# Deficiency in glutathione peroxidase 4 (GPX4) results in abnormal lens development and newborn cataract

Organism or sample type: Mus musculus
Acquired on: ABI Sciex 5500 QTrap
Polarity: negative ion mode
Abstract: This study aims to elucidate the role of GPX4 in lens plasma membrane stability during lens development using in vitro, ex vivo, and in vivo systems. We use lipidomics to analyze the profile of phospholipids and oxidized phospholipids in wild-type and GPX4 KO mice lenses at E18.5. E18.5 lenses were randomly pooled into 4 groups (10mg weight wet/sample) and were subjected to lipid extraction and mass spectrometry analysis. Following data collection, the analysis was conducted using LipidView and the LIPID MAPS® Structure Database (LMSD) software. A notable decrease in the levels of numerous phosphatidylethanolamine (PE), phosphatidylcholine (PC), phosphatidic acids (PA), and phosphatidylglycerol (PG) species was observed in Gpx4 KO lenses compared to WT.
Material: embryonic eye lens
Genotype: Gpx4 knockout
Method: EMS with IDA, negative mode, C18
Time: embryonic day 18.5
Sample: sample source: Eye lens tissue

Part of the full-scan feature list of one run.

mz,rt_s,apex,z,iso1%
281.4,128,4.4e7,-,-
473.3,128,2.6e8,-,-
283.3,128,6.0e7,-,-
255.4,128,4.6e7,-,-
221.4,128,3.4e7,-,-
227.2,128,2.0e7,-,-
312.3,131,7.5e6,-,-
204.0,139,8.0e6,-,-
202.0,149,1.2e7,-,-
214.2,255,9.0e6,-,-
255.4,272,1.2e7,-,-
357.4,273,1.0e7,-,-
299.3,285,1.4e7,-,-
473.3,286,7.8e7,-,-
474.3,287,4.1e7,-,-
283.3,294,2.0e7,-,-
281.4,296,9.0e6,-,-
255.4,305,1.8e7,-,-
214.2,306,6.5e6,-,-
300.3,309,1.6e7,-,-
299.3,311,3.6e7,-,-
303.3,394,2.6e7,-,-
255.4,400,5.0e7,-,-
668.5,400,1.2e7,-,-
312.4,401,2.1e7,-,-
256.3,404,1.6e7,-,-
667.4,404,3.8e7,-,-
279.2,419,6.0e6,-,-
303.4,423,2.8e7,-,-
255.3,473,1.6e7,-,-
281.3,474,1.3e7,-,-
723.6,488,2.2e7,-,-
284.4,497,5.0e6,-,-
249.1,497,2.5e6,-,-
269.4,501,9.0e6,-,-
368.3,504,1.4e7,-,-
427.2,506,7.0e6,-,-
284.4,519,3.2e7,-,-
360.2,528,1.2e7,-,-
427.3,529,2.0e7,-,-
428.4,531,1.0e7,-,-
359.3,534,5.0e7,-,-
245.1,538,5.0e6,-,-
312.4,544,2.0e7,-,-
381.3,552,6.0e6,-,-
283.4,563,1.5e7,-,-
312.4,565,4.0e7,1,24
312.4,590,6.6e7,1,29
205.1,603,2.0e7,-,-
883.5,625,2.3e7,1,78
217.1,628,9.0e6,-,-
215.1,632,1.7e7,-,-
245.1,644,5.0e6,-,-
293.2,684,1.2e7,-,-
281.3,685,6.0e6,-,-
885.5,686,7.7e7,-,-
886.5,688,3.4e7,1,63
788.6,694,2.2e7,-,-
253.3,694,6.0e6,-,-
688.7,696,2.0e7,-,-
255.3,701,1.3e7,-,-
691.5,702,1.2e7,-,-
718.6,702,1.2e7,-,-
687.6,705,1.7e7,-,-
717.6,706,2.2e7,-,-
690.6,707,2.8e7,-,-
792.7,707,1.8e7,-,-
688.7,707,1.2e7,-,-
766.5,712,8.0e6,-,-
714.5,715,1.4e7,-,-
718.6,715,7.0e6,-,-
743.6,716,2.4e7,-,-
716.5,719,4.8e7,-,-
267.1,719,7.5e6,-,-
814.5,721,2.2e7,-,-
742.6,721,4.0e7,-,-
768.6,724,7.5e6,-,-
320.5,724,4.0e7,1,21
590.3,724,1.6e7,1,30
798.6,726,1.5e8,1,56
822.5,726,2.0e7,-,-
742.6,727,2.2e7,-,-
824.7,727,2.0e7,-,-
753.6,727,1.1e7,-,-
772.7,728,1.6e8,1,39
722.7,728,4.8e7,1,51
790.7,728,3.8e7,1,50
701.7,728,2.8e7,-,-
728.6,728,1.4e7,-,-
227.4,728,1.4e7,-,-
748.6,729,6.9e7,1,68
774.6,729,5.0e7,1,51
851.6,729,1.9e7,-,-
848.6,729,1.2e7,-,-
816.6,729,1.6e8,1,49
253.3,729,3.2e7,-,-
792.6,729,2.4e7,-,-
698.7,729,2.2e7,-,-
672.6,729,2.2e7,-,-
727.6,729,1.6e7,-,-
